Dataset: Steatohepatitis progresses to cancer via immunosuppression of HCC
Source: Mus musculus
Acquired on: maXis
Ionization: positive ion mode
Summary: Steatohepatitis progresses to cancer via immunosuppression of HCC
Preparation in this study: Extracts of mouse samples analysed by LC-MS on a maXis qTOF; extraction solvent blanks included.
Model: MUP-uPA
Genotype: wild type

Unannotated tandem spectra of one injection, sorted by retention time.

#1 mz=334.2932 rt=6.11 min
197.133 [1.000]
249.186 [0.929]
303.149 [0.881]
318.178 [0.833]
237.187 [0.810]
174.113 [0.691]
189.165 [0.691]
288.161 [0.691]
123.115 [0.643]
229.037 [0.643]
255.199 [0.643]
321.673 [0.643]
324.698 [0.643]
332.715 [0.643]
97.063 [0.619]
154.037 [0.619]
212.068 [0.619]
245.198 [0.619]

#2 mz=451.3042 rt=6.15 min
373.274 [1.000]
449.278 [0.655]
355.261 [0.513]
356.261 [0.460]
451.305 [0.403]
431.278 [0.314]
81.071 [0.252]
195.135 [0.234]
449.195 [0.234]
221.160 [0.230]
135.114 [0.212]
150.125 [0.212]
153.091 [0.203]
203.106 [0.195]
236.174 [0.195]
149.096 [0.190]
133.099 [0.181]
142.162 [0.177]

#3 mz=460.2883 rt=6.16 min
442.275 [1.000]
428.320 [0.814]
209.130 [0.787]
460.291 [0.639]
444.269 [0.422]
457.366 [0.314]
442.229 [0.287]
443.280 [0.287]
446.322 [0.199]
457.297 [0.193]
119.087 [0.189]
149.134 [0.186]
174.096 [0.179]
181.099 [0.179]
318.138 [0.176]
333.230 [0.162]
339.264 [0.162]
131.086 [0.159]

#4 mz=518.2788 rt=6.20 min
495.261 [1.000]
431.247 [0.689]
413.235 [0.677]
449.253 [0.637]
467.269 [0.575]
432.249 [0.207]
395.221 [0.206]
496.271 [0.200]
414.240 [0.173]
450.261 [0.115]
468.279 [0.106]
396.230 [0.100]
477.247 [0.088]
516.301 [0.079]
469.272 [0.067]
373.278 [0.063]
497.269 [0.051]
513.273 [0.051]

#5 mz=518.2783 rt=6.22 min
495.262 [1.000]
431.246 [0.724]
449.258 [0.543]
467.265 [0.459]
413.236 [0.430]
395.224 [0.281]
450.259 [0.213]
496.265 [0.157]
432.251 [0.146]
513.273 [0.081]
468.277 [0.075]
396.231 [0.073]
414.235 [0.072]
515.355 [0.067]
265.255 [0.063]
189.167 [0.062]
417.229 [0.060]
497.264 [0.058]

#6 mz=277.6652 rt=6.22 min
237.140 [1.000]
225.130 [0.976]
248.145 [0.396]
246.149 [0.252]
228.136 [0.246]
177.086 [0.242]
175.088 [0.208]
147.117 [0.205]
95.084 [0.181]
266.156 [0.157]
233.080 [0.143]
262.139 [0.143]
268.148 [0.140]
189.045 [0.136]
208.060 [0.136]
275.090 [0.133]
119.081 [0.130]
188.093 [0.126]

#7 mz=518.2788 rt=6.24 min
495.261 [1.000]
413.233 [0.874]
449.260 [0.669]
431.245 [0.532]
467.269 [0.388]
515.320 [0.270]
493.243 [0.237]
262.257 [0.231]
395.223 [0.211]
497.268 [0.200]
465.241 [0.192]
450.260 [0.157]
414.240 [0.150]
257.157 [0.142]
469.276 [0.142]
468.272 [0.133]
429.240 [0.131]
503.328 [0.129]

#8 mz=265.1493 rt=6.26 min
233.128 [1.000]
95.086 [0.616]
245.143 [0.616]
254.148 [0.586]
224.120 [0.565]
170.833 [0.545]
244.116 [0.475]
236.114 [0.465]
215.116 [0.455]
177.087 [0.414]
181.063 [0.404]
193.085 [0.374]
263.148 [0.354]
149.050 [0.344]
242.128 [0.344]
113.964 [0.333]
160.066 [0.333]
183.082 [0.333]

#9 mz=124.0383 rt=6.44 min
124.037 [1.000]
113.964 [0.061]
95.084 [0.035]

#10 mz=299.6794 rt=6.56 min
265.155 [1.000]
256.150 [0.768]
224.125 [0.565]
247.144 [0.557]
238.139 [0.278]
215.118 [0.238]
268.162 [0.218]
220.124 [0.158]
259.158 [0.152]
199.149 [0.130]
233.131 [0.128]
159.117 [0.120]
286.170 [0.120]
233.103 [0.116]
196.111 [0.113]
286.682 [0.113]
207.111 [0.109]
232.140 [0.101]

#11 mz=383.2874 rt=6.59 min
383.288 [1.000]
347.255 [0.212]
159.119 [0.159]
293.216 [0.149]
329.249 [0.129]
149.094 [0.124]
149.133 [0.124]
213.164 [0.116]
105.074 [0.114]
249.185 [0.101]
367.252 [0.101]
267.215 [0.099]
374.358 [0.093]
169.094 [0.091]
199.145 [0.091]
227.069 [0.091]
109.064 [0.088]
368.237 [0.088]

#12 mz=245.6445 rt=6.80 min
234.135 [1.000]
225.130 [0.584]
147.117 [0.343]
172.094 [0.265]
171.090 [0.253]
135.115 [0.223]
139.008 [0.223]
171.041 [0.217]
134.174 [0.205]
195.105 [0.205]
231.173 [0.199]
242.137 [0.199]
81.071 [0.187]
169.091 [0.181]
133.084 [0.175]
165.060 [0.175]
174.877 [0.175]
215.120 [0.175]

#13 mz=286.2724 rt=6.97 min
286.272 [1.000]
256.260 [0.346]
136.931 [0.291]
240.266 [0.256]
118.028 [0.226]
184.074 [0.218]
268.274 [0.214]
284.295 [0.214]
213.951 [0.192]
254.990 [0.171]
250.255 [0.167]
258.042 [0.162]
269.120 [0.158]
264.149 [0.145]
276.135 [0.145]
112.988 [0.141]
232.110 [0.137]
104.106 [0.132]

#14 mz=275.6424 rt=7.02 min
228.049 [1.000]
274.091 [0.445]
195.066 [0.327]
229.051 [0.232]
184.074 [0.209]
166.985 [0.146]
183.064 [0.146]
159.025 [0.142]
199.075 [0.122]
205.039 [0.122]
259.137 [0.122]
160.025 [0.118]
253.119 [0.118]
112.993 [0.110]
107.087 [0.106]
200.048 [0.102]
214.109 [0.102]
234.139 [0.102]

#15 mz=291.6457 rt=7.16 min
240.098 [1.000]
184.071 [0.950]
124.999 [0.607]
86.096 [0.418]
162.948 [0.263]
118.918 [0.237]
136.932 [0.237]
180.955 [0.229]
198.968 [0.223]
104.104 [0.193]
181.022 [0.189]
216.976 [0.169]
241.098 [0.151]
283.142 [0.143]
128.985 [0.131]
281.103 [0.127]
210.965 [0.124]
167.044 [0.122]

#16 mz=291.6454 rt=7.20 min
240.096 [1.000]
184.072 [0.535]
162.946 [0.444]
167.043 [0.375]
124.999 [0.312]
279.127 [0.299]
253.101 [0.278]
154.943 [0.264]
231.006 [0.264]
211.053 [0.257]
266.943 [0.250]
216.057 [0.236]
218.012 [0.222]
166.058 [0.215]
181.027 [0.215]
255.213 [0.215]
216.975 [0.208]
205.160 [0.194]

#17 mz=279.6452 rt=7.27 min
184.070 [1.000]
104.106 [0.619]
240.096 [0.411]
228.978 [0.360]
167.040 [0.333]
198.967 [0.330]
118.920 [0.261]
95.085 [0.255]
240.029 [0.237]
210.969 [0.231]
112.990 [0.183]
216.979 [0.180]
172.954 [0.165]
186.079 [0.159]
154.940 [0.156]
136.931 [0.153]
271.140 [0.153]
158.049 [0.147]

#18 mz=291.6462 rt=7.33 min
184.069 [1.000]
261.139 [0.382]
162.947 [0.312]
221.072 [0.271]
85.026 [0.257]
104.103 [0.257]
161.962 [0.257]
228.980 [0.257]
255.140 [0.250]
283.142 [0.236]
131.005 [0.229]
169.068 [0.229]
235.022 [0.229]
249.013 [0.229]
275.191 [0.229]
154.941 [0.222]
278.780 [0.222]
287.312 [0.222]

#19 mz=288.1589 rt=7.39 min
240.099 [1.000]
277.152 [0.852]
184.071 [0.658]
268.149 [0.372]
136.930 [0.259]
124.998 [0.178]
286.154 [0.143]
121.104 [0.129]
172.952 [0.119]
193.038 [0.105]
180.954 [0.102]
118.924 [0.100]
139.029 [0.094]
185.073 [0.092]
270.983 [0.092]
241.131 [0.089]
259.122 [0.089]
167.065 [0.081]

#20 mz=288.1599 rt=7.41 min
277.153 [1.000]
240.096 [0.551]
184.070 [0.479]
268.147 [0.387]
241.098 [0.190]
124.999 [0.167]
181.028 [0.158]
198.964 [0.155]
276.878 [0.143]
279.123 [0.125]
136.920 [0.122]
257.946 [0.116]
267.770 [0.116]
241.157 [0.113]
104.110 [0.110]
118.918 [0.107]
183.846 [0.107]
247.125 [0.107]

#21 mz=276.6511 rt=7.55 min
256.001 [1.000]
237.989 [0.911]
162.944 [0.839]
196.925 [0.804]
93.071 [0.625]
167.045 [0.571]
231.962 [0.571]
184.076 [0.536]
109.100 [0.518]
268.330 [0.500]
174.029 [0.447]
225.022 [0.447]
112.989 [0.411]
181.153 [0.393]
186.069 [0.393]
256.119 [0.393]
267.922 [0.393]
170.907 [0.375]

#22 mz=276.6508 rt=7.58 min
137.135 [1.000]
81.070 [0.551]
267.855 [0.394]
136.931 [0.378]
123.116 [0.299]
245.144 [0.268]
149.012 [0.260]
223.214 [0.252]
228.124 [0.220]
109.102 [0.213]
216.077 [0.205]
263.165 [0.205]
178.935 [0.197]
161.036 [0.189]
119.084 [0.181]
196.918 [0.173]
227.072 [0.173]
274.011 [0.173]

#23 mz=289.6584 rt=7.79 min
240.097 [1.000]
184.073 [0.673]
256.001 [0.497]
265.251 [0.411]
288.137 [0.360]
95.083 [0.214]
258.004 [0.193]
201.009 [0.190]
125.000 [0.182]
162.948 [0.170]
256.085 [0.167]
259.013 [0.164]
269.144 [0.161]
256.030 [0.152]
199.062 [0.143]
121.101 [0.140]
214.940 [0.137]
260.004 [0.137]

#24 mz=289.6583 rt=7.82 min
240.099 [1.000]
184.073 [0.413]
256.004 [0.291]
274.009 [0.237]
237.990 [0.214]
124.995 [0.156]
95.093 [0.143]
256.147 [0.143]
165.029 [0.138]
185.080 [0.128]
280.138 [0.128]
284.022 [0.115]
278.146 [0.112]
249.134 [0.099]
159.107 [0.092]
213.925 [0.092]
149.017 [0.089]
170.917 [0.089]

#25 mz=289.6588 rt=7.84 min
256.005 [1.000]
104.108 [0.708]
281.153 [0.556]
165.020 [0.528]
188.127 [0.528]
184.074 [0.500]
85.104 [0.486]
93.068 [0.486]
163.149 [0.486]
238.001 [0.486]
268.159 [0.458]
168.094 [0.444]
189.001 [0.444]
274.167 [0.444]
185.987 [0.431]
252.955 [0.431]
261.082 [0.431]
271.989 [0.431]

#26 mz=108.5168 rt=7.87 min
87.005 [1.000]
99.012 [0.314]
96.010 [0.308]
88.008 [0.231]

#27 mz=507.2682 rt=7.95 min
507.267 [1.000]
195.001 [0.165]
313.271 [0.109]
327.291 [0.095]
184.071 [0.067]
365.305 [0.064]
104.105 [0.055]
176.992 [0.048]
489.253 [0.039]
505.350 [0.030]
415.219 [0.030]
307.257 [0.026]
155.008 [0.023]
505.308 [0.021]
314.274 [0.019]
366.309 [0.019]
504.339 [0.019]
269.038 [0.018]

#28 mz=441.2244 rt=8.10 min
441.227 [1.000]
266.281 [0.172]
119.084 [0.167]
438.352 [0.146]
135.118 [0.141]
293.230 [0.128]
185.132 [0.109]
118.004 [0.107]
358.246 [0.104]
148.123 [0.096]
161.132 [0.096]
192.125 [0.094]
207.162 [0.094]
84.081 [0.089]
402.266 [0.089]
124.036 [0.086]
224.915 [0.086]
347.223 [0.086]

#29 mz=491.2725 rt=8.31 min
491.272 [1.000]
195.002 [0.140]
489.342 [0.126]
176.991 [0.120]
339.284 [0.111]
251.033 [0.087]
471.351 [0.080]
448.186 [0.073]
159.112 [0.071]
184.073 [0.070]
214.047 [0.070]
318.310 [0.069]
489.231 [0.066]
109.099 [0.059]
341.302 [0.058]
454.364 [0.058]
473.370 [0.058]
488.408 [0.053]

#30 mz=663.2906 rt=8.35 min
337.272 [1.000]
338.276 [0.288]
663.285 [0.225]
645.277 [0.209]
155.009 [0.194]
646.296 [0.093]
234.974 [0.072]
341.302 [0.069]
291.006 [0.058]
474.267 [0.056]
381.260 [0.048]
661.412 [0.047]
627.263 [0.044]
98.985 [0.042]
482.333 [0.042]
366.175 [0.040]
247.057 [0.039]
119.085 [0.038]

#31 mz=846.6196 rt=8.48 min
546.353 [1.000]
487.280 [0.309]
547.355 [0.293]
104.106 [0.082]
488.281 [0.076]
341.303 [0.049]
548.358 [0.034]
146.981 [0.027]
489.284 [0.011]
548.297 [0.010]

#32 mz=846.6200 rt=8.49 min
546.353 [1.000]
487.279 [0.388]
547.355 [0.265]
488.281 [0.090]
341.304 [0.079]
104.106 [0.071]
146.980 [0.045]
548.360 [0.035]
548.294 [0.019]
461.269 [0.015]
443.258 [0.014]
184.073 [0.013]
489.287 [0.013]
546.247 [0.013]
86.096 [0.012]

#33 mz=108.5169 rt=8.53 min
98.512 [1.000]
96.009 [0.280]
99.509 [0.069]
87.004 [0.060]
100.361 [0.042]

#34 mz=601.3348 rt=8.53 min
341.303 [1.000]
184.073 [0.305]
583.325 [0.186]
342.305 [0.180]
584.331 [0.050]
155.011 [0.047]
565.313 [0.044]
601.342 [0.035]
343.310 [0.032]
599.386 [0.032]
335.081 [0.031]
421.273 [0.028]
317.063 [0.025]
415.251 [0.025]
133.085 [0.020]
283.263 [0.020]
544.340 [0.020]
598.401 [0.018]

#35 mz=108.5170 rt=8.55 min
87.004 [1.000]
102.024 [0.636]
94.007 [0.618]
107.016 [0.618]
96.014 [0.527]
98.011 [0.236]

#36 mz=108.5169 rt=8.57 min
87.002 [1.000]
95.977 [0.328]
106.019 [0.313]
96.119 [0.164]

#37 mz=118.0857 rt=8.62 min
118.085 [1.000]
76.935 [0.140]

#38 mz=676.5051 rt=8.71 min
351.249 [1.000]
348.241 [0.230]
352.252 [0.157]
512.374 [0.146]
512.874 [0.126]
348.742 [0.071]
230.133 [0.068]
513.377 [0.024]
349.244 [0.023]
311.188 [0.023]
112.027 [0.018]
223.045 [0.016]
131.001 [0.011]
293.179 [0.011]
353.255 [0.011]

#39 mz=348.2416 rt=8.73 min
348.242 [1.000]
311.184 [0.485]
112.029 [0.142]
223.045 [0.137]
230.136 [0.135]
149.012 [0.128]
329.201 [0.114]
147.117 [0.108]
312.194 [0.103]
311.245 [0.085]
305.314 [0.076]
262.039 [0.073]
121.024 [0.069]
277.924 [0.069]
346.335 [0.064]
81.068 [0.062]
135.115 [0.060]
237.223 [0.060]

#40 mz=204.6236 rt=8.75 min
193.117 [1.000]
149.011 [0.645]
131.002 [0.372]
167.018 [0.250]
121.100 [0.181]
193.092 [0.151]
114.091 [0.102]
83.090 [0.092]
95.048 [0.086]
201.971 [0.079]
121.084 [0.076]
187.007 [0.072]
202.861 [0.072]
190.954 [0.069]
123.115 [0.056]
136.954 [0.056]
187.143 [0.056]
201.885 [0.056]

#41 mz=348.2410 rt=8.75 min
348.238 [1.000]
273.103 [0.162]
157.994 [0.151]
256.222 [0.147]
312.196 [0.132]
137.094 [0.129]
174.950 [0.129]
223.040 [0.129]
121.033 [0.125]
329.267 [0.125]
328.136 [0.121]
330.238 [0.107]
270.173 [0.103]
161.123 [0.099]
303.015 [0.099]
240.010 [0.096]
259.919 [0.096]
326.174 [0.096]

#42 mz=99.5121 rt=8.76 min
87.004 [1.000]
96.011 [0.248]
95.905 [0.164]
88.006 [0.102]
88.025 [0.071]

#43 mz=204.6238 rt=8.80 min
193.116 [1.000]
149.012 [0.308]
131.001 [0.291]
167.018 [0.217]
184.111 [0.124]
112.992 [0.097]
97.099 [0.088]
135.114 [0.082]
81.073 [0.075]
83.086 [0.056]
202.118 [0.056]
194.124 [0.052]
100.992 [0.045]
192.829 [0.032]
121.102 [0.030]
149.093 [0.030]
93.070 [0.029]
111.066 [0.029]

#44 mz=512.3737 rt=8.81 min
348.242 [1.000]
348.743 [0.420]
311.189 [0.249]
230.135 [0.156]
512.372 [0.154]
329.197 [0.104]
510.394 [0.088]
349.246 [0.084]
312.192 [0.062]
293.175 [0.054]
223.047 [0.048]
193.116 [0.041]
131.002 [0.033]
330.203 [0.030]
112.027 [0.028]
104.105 [0.025]
311.258 [0.023]
385.221 [0.023]

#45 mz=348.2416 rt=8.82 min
348.242 [1.000]
311.188 [0.307]
237.220 [0.263]
329.265 [0.173]
329.200 [0.133]
311.257 [0.102]
293.179 [0.094]
223.048 [0.067]
219.209 [0.061]
149.010 [0.052]
330.277 [0.052]
131.000 [0.050]
238.225 [0.046]
112.027 [0.045]
230.134 [0.042]
135.116 [0.041]
255.230 [0.040]
193.116 [0.038]

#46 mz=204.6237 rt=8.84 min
193.115 [1.000]
149.011 [0.317]
131.000 [0.278]
167.020 [0.206]
121.099 [0.127]
202.122 [0.090]
149.133 [0.084]
184.112 [0.073]
107.084 [0.067]
111.117 [0.047]
100.990 [0.044]
81.072 [0.043]
137.135 [0.043]
112.990 [0.036]
95.086 [0.030]
168.025 [0.030]
146.997 [0.029]
111.078 [0.026]

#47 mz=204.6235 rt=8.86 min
193.114 [1.000]
131.001 [0.396]
149.011 [0.294]
184.110 [0.281]
167.020 [0.191]
121.101 [0.105]
202.123 [0.103]
196.773 [0.085]
92.989 [0.056]
97.102 [0.050]
122.104 [0.049]
128.116 [0.049]
176.970 [0.047]
188.056 [0.046]
86.976 [0.044]
118.999 [0.044]
82.979 [0.043]
117.068 [0.043]

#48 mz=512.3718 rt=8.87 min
348.241 [1.000]
348.744 [0.319]
510.390 [0.212]
512.372 [0.133]
349.251 [0.133]
510.318 [0.091]
311.192 [0.075]
341.302 [0.066]
142.026 [0.059]
466.327 [0.045]
509.321 [0.041]
510.819 [0.040]
357.242 [0.038]
193.121 [0.036]
342.304 [0.032]
201.055 [0.032]
492.377 [0.030]
348.685 [0.028]

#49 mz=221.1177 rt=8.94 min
221.117 [1.000]
167.021 [0.275]
131.000 [0.231]
184.098 [0.226]
149.011 [0.222]
175.092 [0.162]
195.105 [0.159]
95.087 [0.125]
145.097 [0.111]
171.028 [0.109]
185.033 [0.095]
174.971 [0.092]
79.054 [0.088]
201.122 [0.083]
92.055 [0.081]
176.087 [0.074]
206.131 [0.069]
105.072 [0.062]

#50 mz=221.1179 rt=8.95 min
221.118 [1.000]
131.001 [0.111]
149.014 [0.093]
175.096 [0.091]
167.022 [0.080]
79.057 [0.078]
184.103 [0.066]
166.087 [0.057]
119.084 [0.048]
93.072 [0.044]
107.086 [0.044]
91.051 [0.038]
195.097 [0.036]
145.098 [0.029]
153.048 [0.029]
186.096 [0.028]
206.197 [0.026]
86.971 [0.026]

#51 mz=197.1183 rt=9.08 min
149.010 [1.000]
131.000 [0.624]
95.084 [0.399]
167.024 [0.376]
81.070 [0.339]
197.116 [0.221]
112.989 [0.208]
121.105 [0.185]
150.014 [0.158]
91.053 [0.141]
99.077 [0.134]
107.087 [0.117]
105.071 [0.111]
175.144 [0.111]
125.094 [0.101]
74.977 [0.097]
191.130 [0.097]
171.013 [0.094]

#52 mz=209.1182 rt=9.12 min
209.118 [1.000]
131.002 [0.230]
121.099 [0.227]
149.010 [0.220]
167.022 [0.188]
186.120 [0.163]
91.058 [0.152]
207.147 [0.124]
145.060 [0.117]
81.072 [0.103]
181.103 [0.103]
119.097 [0.096]
188.071 [0.096]
149.043 [0.085]
163.142 [0.085]
84.962 [0.082]
132.006 [0.082]
86.973 [0.078]

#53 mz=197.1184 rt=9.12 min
197.117 [1.000]
149.010 [0.960]
130.999 [0.859]
167.021 [0.735]
123.114 [0.212]
132.005 [0.156]
161.137 [0.149]
121.105 [0.138]
149.129 [0.133]
81.070 [0.130]
172.974 [0.127]
137.132 [0.109]
133.099 [0.098]
107.085 [0.090]
82.981 [0.088]
194.156 [0.085]
147.114 [0.082]
188.105 [0.080]

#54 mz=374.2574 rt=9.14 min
374.257 [1.000]
263.235 [0.498]
337.202 [0.235]
245.225 [0.191]
337.273 [0.159]
264.238 [0.122]
319.194 [0.118]
355.279 [0.091]
95.084 [0.075]
131.000 [0.069]
206.123 [0.056]
149.011 [0.055]
197.117 [0.054]
135.115 [0.053]
81.069 [0.052]
109.100 [0.048]
246.229 [0.044]
121.100 [0.042]

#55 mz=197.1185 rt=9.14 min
131.000 [1.000]
149.012 [0.668]
197.119 [0.629]
167.021 [0.400]
95.083 [0.206]
81.072 [0.174]
123.115 [0.136]
112.991 [0.125]
109.101 [0.116]
132.004 [0.098]
82.981 [0.081]
175.148 [0.081]
193.159 [0.080]
100.991 [0.071]
133.098 [0.061]
74.967 [0.056]
93.070 [0.055]
125.121 [0.055]

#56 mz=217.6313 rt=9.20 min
206.123 [1.000]
197.118 [0.645]
149.010 [0.343]
131.001 [0.268]
167.021 [0.163]
161.133 [0.056]
123.115 [0.053]
82.980 [0.045]
81.070 [0.038]
198.121 [0.038]
121.098 [0.038]
112.991 [0.037]
133.102 [0.032]
149.040 [0.032]
111.044 [0.031]
109.099 [0.028]
206.080 [0.028]
95.089 [0.026]

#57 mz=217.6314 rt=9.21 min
197.119 [1.000]
206.122 [0.971]
131.001 [0.288]
149.009 [0.247]
167.021 [0.118]
81.070 [0.111]
200.050 [0.070]
151.016 [0.052]
95.087 [0.048]
197.091 [0.043]
213.128 [0.043]
133.102 [0.042]
207.135 [0.042]
137.132 [0.041]
158.013 [0.038]
197.031 [0.038]
198.123 [0.038]
216.127 [0.038]

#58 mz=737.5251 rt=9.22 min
378.268 [1.000]
379.269 [0.731]
377.268 [0.687]
383.247 [0.523]
382.238 [0.430]
560.383 [0.398]
263.235 [0.259]
560.887 [0.246]
409.202 [0.220]
380.271 [0.188]
245.226 [0.184]
735.480 [0.184]
383.740 [0.174]
734.503 [0.166]
386.759 [0.156]
563.398 [0.154]
184.071 [0.151]
734.562 [0.150]

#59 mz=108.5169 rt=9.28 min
83.002 [1.000]
87.002 [0.865]
95.031 [0.865]
87.021 [0.838]

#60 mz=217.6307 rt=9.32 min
206.123 [1.000]
197.118 [0.660]
149.013 [0.411]
131.002 [0.407]
176.079 [0.125]
135.115 [0.121]
200.124 [0.117]
133.958 [0.106]
98.974 [0.102]
131.082 [0.102]
152.084 [0.098]
116.961 [0.094]
109.099 [0.091]
167.021 [0.091]
93.068 [0.083]
137.025 [0.083]
137.098 [0.076]
195.011 [0.076]

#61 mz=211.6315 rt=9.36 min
200.122 [1.000]
149.011 [0.551]
131.000 [0.272]
167.023 [0.256]
191.132 [0.177]
94.020 [0.174]
168.079 [0.171]
97.098 [0.152]
95.082 [0.127]
113.987 [0.127]
209.102 [0.120]
169.019 [0.114]
151.039 [0.085]
187.102 [0.082]
112.987 [0.079]
209.126 [0.079]
148.990 [0.073]
150.013 [0.073]

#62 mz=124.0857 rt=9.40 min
124.086 [1.000]
115.960 [0.062]

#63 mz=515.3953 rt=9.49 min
350.258 [1.000]
142.025 [0.664]
350.759 [0.468]
515.393 [0.201]
231.144 [0.161]
112.029 [0.129]
513.354 [0.118]
331.215 [0.071]
313.203 [0.068]
223.050 [0.064]
512.385 [0.063]
351.258 [0.057]
387.242 [0.043]
130.999 [0.035]
295.197 [0.029]
389.299 [0.026]
351.762 [0.024]
352.259 [0.023]

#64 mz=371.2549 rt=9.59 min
350.257 [1.000]
350.757 [0.261]
331.215 [0.197]
313.204 [0.132]
371.252 [0.131]
112.026 [0.087]
131.001 [0.085]
231.146 [0.076]
223.045 [0.074]
359.255 [0.061]
351.258 [0.058]
352.257 [0.046]
369.253 [0.042]
369.235 [0.042]
295.196 [0.037]
332.232 [0.029]
355.270 [0.023]
350.201 [0.021]

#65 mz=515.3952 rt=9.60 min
350.256 [1.000]
350.758 [0.585]
515.393 [0.289]
231.142 [0.264]
142.025 [0.263]
513.353 [0.148]
331.214 [0.117]
313.203 [0.112]
473.298 [0.105]
351.262 [0.089]
387.243 [0.086]
223.045 [0.082]
112.029 [0.078]
295.191 [0.057]
314.205 [0.048]
332.218 [0.044]
131.000 [0.041]
176.993 [0.040]

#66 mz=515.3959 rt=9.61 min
350.257 [1.000]
350.758 [0.379]
515.394 [0.214]
231.142 [0.161]
331.214 [0.118]
142.025 [0.114]
513.352 [0.107]
313.204 [0.102]
387.239 [0.093]
223.049 [0.086]
112.027 [0.071]
351.259 [0.071]
295.193 [0.061]
131.000 [0.050]
240.148 [0.040]
359.261 [0.035]
332.223 [0.028]
352.256 [0.025]

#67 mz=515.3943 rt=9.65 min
350.257 [1.000]
513.353 [0.572]
350.757 [0.477]
142.025 [0.301]
331.213 [0.190]
351.259 [0.176]
231.143 [0.174]
387.246 [0.079]
512.342 [0.070]
112.027 [0.061]
313.202 [0.059]
223.050 [0.055]
388.246 [0.052]
295.192 [0.048]
359.263 [0.043]
367.195 [0.040]
163.073 [0.039]
240.145 [0.039]

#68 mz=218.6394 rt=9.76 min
207.131 [1.000]
131.000 [0.285]
149.011 [0.280]
167.023 [0.245]
109.106 [0.191]
216.135 [0.156]
217.110 [0.141]
163.141 [0.139]
83.084 [0.134]
107.083 [0.124]
159.929 [0.109]
166.999 [0.087]
168.978 [0.079]
198.111 [0.074]
162.072 [0.072]
165.157 [0.072]
95.085 [0.064]
111.080 [0.064]

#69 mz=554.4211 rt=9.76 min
376.274 [1.000]
376.773 [0.344]
244.150 [0.222]
339.219 [0.153]
554.424 [0.142]
112.027 [0.130]
377.278 [0.094]
131.001 [0.059]
321.206 [0.057]
223.046 [0.049]
377.779 [0.039]
357.229 [0.039]
207.129 [0.033]
319.220 [0.033]
340.225 [0.031]
358.242 [0.022]
97.103 [0.021]
121.031 [0.019]

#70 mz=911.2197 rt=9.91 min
376.273 [1.000]
554.420 [0.758]
554.922 [0.484]
376.775 [0.389]
555.423 [0.168]
339.218 [0.153]
377.277 [0.125]
321.208 [0.067]
555.917 [0.049]
244.150 [0.046]
223.049 [0.038]
340.224 [0.035]
265.255 [0.033]
378.765 [0.031]
283.017 [0.030]
377.782 [0.028]
395.246 [0.023]
207.130 [0.021]

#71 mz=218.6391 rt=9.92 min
207.132 [1.000]
131.001 [0.208]
149.010 [0.158]
167.020 [0.131]
217.101 [0.121]
216.135 [0.062]
198.121 [0.058]
95.084 [0.055]
208.133 [0.037]
160.072 [0.030]
83.086 [0.028]
131.079 [0.028]
132.006 [0.028]
83.048 [0.025]
207.077 [0.025]
93.067 [0.023]
113.155 [0.023]
195.020 [0.023]

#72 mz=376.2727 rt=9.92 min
376.273 [1.000]
339.218 [0.105]
265.247 [0.103]
357.230 [0.102]
339.295 [0.095]
109.102 [0.092]
357.297 [0.078]
321.210 [0.060]
207.128 [0.057]
283.261 [0.053]
121.064 [0.052]
135.118 [0.047]
358.302 [0.046]
355.297 [0.039]
374.264 [0.038]
97.103 [0.035]
203.075 [0.034]
107.085 [0.033]

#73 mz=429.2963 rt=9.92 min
429.295 [1.000]
427.295 [0.335]
376.271 [0.171]
126.030 [0.136]
249.150 [0.134]
150.098 [0.112]
356.325 [0.099]
376.777 [0.092]
301.126 [0.075]
131.006 [0.070]
202.012 [0.070]
380.255 [0.070]
168.102 [0.068]
217.198 [0.066]
393.228 [0.066]
413.243 [0.064]
190.036 [0.061]
207.134 [0.061]

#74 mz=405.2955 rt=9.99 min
171.136 [1.000]
405.299 [0.939]
172.140 [0.129]
337.210 [0.049]
363.277 [0.049]
99.112 [0.045]
109.102 [0.045]
385.251 [0.045]
146.972 [0.043]
307.272 [0.043]
319.189 [0.043]
170.900 [0.042]
129.089 [0.041]
152.148 [0.041]
306.186 [0.041]
366.225 [0.041]
403.305 [0.039]
165.089 [0.038]
